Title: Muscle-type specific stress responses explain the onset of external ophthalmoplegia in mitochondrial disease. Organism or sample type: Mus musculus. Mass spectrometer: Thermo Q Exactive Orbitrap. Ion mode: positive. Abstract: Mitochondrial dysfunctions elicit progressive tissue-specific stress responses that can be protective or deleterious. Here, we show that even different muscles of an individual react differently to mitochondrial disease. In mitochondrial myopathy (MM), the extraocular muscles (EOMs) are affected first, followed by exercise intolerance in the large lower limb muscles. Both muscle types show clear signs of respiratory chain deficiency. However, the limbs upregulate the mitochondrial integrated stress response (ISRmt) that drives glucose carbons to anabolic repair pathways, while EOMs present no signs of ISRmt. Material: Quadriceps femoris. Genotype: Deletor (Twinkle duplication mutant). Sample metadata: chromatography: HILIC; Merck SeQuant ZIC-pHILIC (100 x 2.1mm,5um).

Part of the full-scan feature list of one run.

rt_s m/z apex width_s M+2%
15 62.982 5.5e6 5 -
19 74.097 6.3e6 6 -
22 74.097 8.6e6 15 -
24 128.954 2.0e7 10 -
24 83.060 4.0e6 7 -
28 62.982 6.3e6 10 -
30 168.946 7.7e6 18 -
31 212.095 5.3e6 33 1
32 128.954 2.2e7 8 -
32 74.096 4.8e6 7 -
37 64.016 4.4e6 38 -
37 83.060 4.3e6 15 -
38 128.954 2.6e7 6 -
42 62.982 7.8e6 15 -
49 128.954 2.8e7 10 -
49 168.946 8.4e6 14 -
54 64.016 4.2e6 9 -
59 62.982 8.0e6 7 -
59 168.946 7.2e6 8 -
59 64.016 4.4e6 14 -
63 62.982 7.3e6 5 -
66 168.946 8.9e6 9 -
66 64.016 5.5e6 17 -
72 128.954 3.9e7 23 -
72 62.982 1.1e7 13 -
72 83.060 5.5e6 20 -
72 74.097 4.5e6 21 -
79 128.954 3.5e7 8 -
79 168.946 8.1e6 7 -
80 62.982 8.9e6 8 -
80 64.016 5.7e6 11 -
81 234.918 7.5e6 64 -
85 62.982 8.9e6 6 -
85 64.016 5.4e6 5 -
87 128.954 3.7e7 9 -
88 62.982 1.0e7 6 -
89 74.096 3.5e6 9 -
91 62.982 9.2e6 7 -
95 274.910 4.9e6 49 -
96 64.016 5.0e6 8 -
98 168.946 9.2e6 5 -
99 128.954 4.5e7 9 1
99 62.982 1.2e7 18 -
99 74.096 4.2e6 9 -
102 128.954 3.5e7 7 -
102 168.946 8.3e6 6 -
106 536.166 5.0e6 11 30
107 163.112 1.2e7 5 -
107 714.469 5.6e6 11 11
107 638.337 4.4e6 12 9
108 300.199 8.6e6 14 -
112 338.342 2.8e7 15 3
112 163.112 2.4e7 9 -
112 321.240 1.3e7 13 -
112 301.211 4.5e6 12 -
112 384.772 4.2e6 12 -
112 381.298 3.8e6 16 -
113 299.258 3.9e7 13 2
113 316.285 1.5e7 13 2
113 281.248 5.5e6 14 -
114 454.292 3.9e6 19 -
115 271.227 1.0e7 13 -
115 295.227 6.7e6 13 -
115 330.264 6.0e6 12 -
115 313.237 5.7e6 13 -
115 288.253 3.6e6 17 -
115 416.228 3.2e6 13 -
116 297.243 6.7e6 14 -
116 293.209 3.9e6 14 -
121 374.254 3.3e6 16 -
121 290.196 3.1e6 14 -
123 387.180 2.5e7 16 4
123 301.249 3.4e6 16 -
125 316.212 7.1e7 14 2
125 404.207 4.1e7 16 -
125 409.162 4.6e6 16 -
125 432.238 4.1e6 19 -
126 243.183 1.6e7 22 -
126 251.128 8.1e6 9 -
126 235.133 7.4e6 14 -
126 233.117 4.6e6 13 -
126 268.191 4.3e6 14 -
126 218.139 4.0e6 10 -
126 201.112 3.6e6 12 -
127 228.196 6.5e6 14 -
127 204.123 3.7e6 10 -
127 244.227 3.5e6 16 -
129 163.112 6.6e7 15 1
129 246.170 4.5e6 13 -
129 135.081 3.6e6 20 -
129 202.180 3.2e6 14 -
130 277.141 1.3e7 14 -
130 188.165 6.2e6 13 -
130 251.185 6.1e6 12 -
132 202.144 3.4e6 12 -
133 207.138 8.2e6 13 -
133 244.191 6.3e6 9 -
133 226.180 3.2e6 10 -
134 290.269 2.6e7 14 1
134 274.201 1.4e7 12 -
134 484.231 5.5e6 9 -
134 432.281 3.7e6 12 -
135 128.954 3.7e7 9 -
136 64.016 9.4e6 46 -
136 83.060 5.8e6 28 -
136 388.254 5.3e6 9 -
137 156.138 1.2e7 5 -
139 344.228 8.6e6 9 -
139 172.133 5.8e6 13 22
139 420.259 5.1e6 12 -
139 193.144 5.0e6 8 -
140 174.149 1.5e8 10 -
140 262.238 4.8e7 12 1
140 167.118 4.2e7 9 -
140 166.123 6.2e6 12 61
140 220.110 4.0e6 10 -
142 156.138 2.7e7 7 -
142 300.202 1.7e7 7 -
142 283.175 5.7e6 7 -
143 302.196 8.5e7 7 2
143 274.274 6.4e6 15 -
143 196.133 3.3e6 10 -
144 216.196 3.2e7 9 -
144 246.243 1.6e7 19 -
144 402.233 4.1e6 6 -
146 234.207 1.3e8 7 1
146 239.149 4.4e7 5 1
146 256.176 3.0e7 5 -
146 142.123 2.3e7 5 -
146 261.131 1.0e7 5 -
146 176.074 6.2e6 6 -
146 83.060 4.1e6 10 -
147 192.160 5.6e8 6 -
147 195.123 9.7e7 5 1
147 217.105 1.9e7 6 -
147 212.149 1.1e7 5 -
147 232.191 6.5e6 6 13
147 256.131 6.4e6 6 -
147 314.181 6.2e6 5 -
147 358.207 5.5e6 5 -
147 402.213 4.3e6 6 -
147 270.155 4.2e6 6 -
148 233.150 4.2e7 6 1
148 266.152 1.1e7 5 -
148 64.016 9.4e6 15 -
148 162.058 6.0e6 6 -
148 229.155 5.2e6 6 -
148 186.059 4.9e6 7 -
148 260.186 4.9e6 7 -
148 227.176 3.6e6 8 -
151 114.091 5.7e6 14 -
151 151.097 5.4e6 16 -
151 118.086 4.1e6 8 -
155 128.954 6.4e7 20 -
156 218.212 4.2e7 23 1
156 246.170 5.1e6 14 -
156 128.107 3.3e6 20 -
157 171.113 3.7e6 41 -
158 184.170 4.9e6 18 -
159 74.097 4.4e6 15 -
161 118.086 4.5e6 42 -
162 181.026 2.3e7 19 1
162 198.053 1.4e7 15 1
162 222.053 6.6e6 20 -
162 296.918 3.5e6 63 -
164 62.982 1.6e7 21 -
165 74.096 4.6e6 6 -
169 128.954 7.3e7 15 -
169 234.918 1.1e7 71 -
169 64.016 1.0e7 27 -
169 220.118 8.7e6 11 7
169 232.154 8.4e6 13 -
169 212.095 6.5e6 39 -
170 62.982 1.5e7 11 -
174 128.954 7.1e7 8 1
174 168.946 1.7e7 62 -
174 274.910 7.5e6 69 -
179 123.055 1.3e8 9 -
179 62.982 1.4e7 9 -
184 123.055 1.5e8 5 -
185 83.060 4.9e6 6 -
186 64.016 8.1e6 7 -
186 74.097 4.1e6 9 -
193 64.016 8.4e6 5 -
195 123.055 1.9e8 11 -
195 128.954 5.1e7 20 -
195 62.982 1.2e7 11 -
195 83.060 5.1e6 11 -
200 130.086 3.4e6 26 -
202 64.016 5.8e6 12 -
204 69.045 3.1e6 8 -
205 123.055 1.7e8 5 -
206 62.982 9.4e6 9 -
206 74.097 3.3e6 9 -
211 83.060 5.0e6 21 -
213 128.954 3.7e7 9 -
215 272.186 1.1e7 36 -
215 69.045 6.6e6 11 -
219 302.196 2.4e7 7 2
219 246.207 2.0e7 9 -
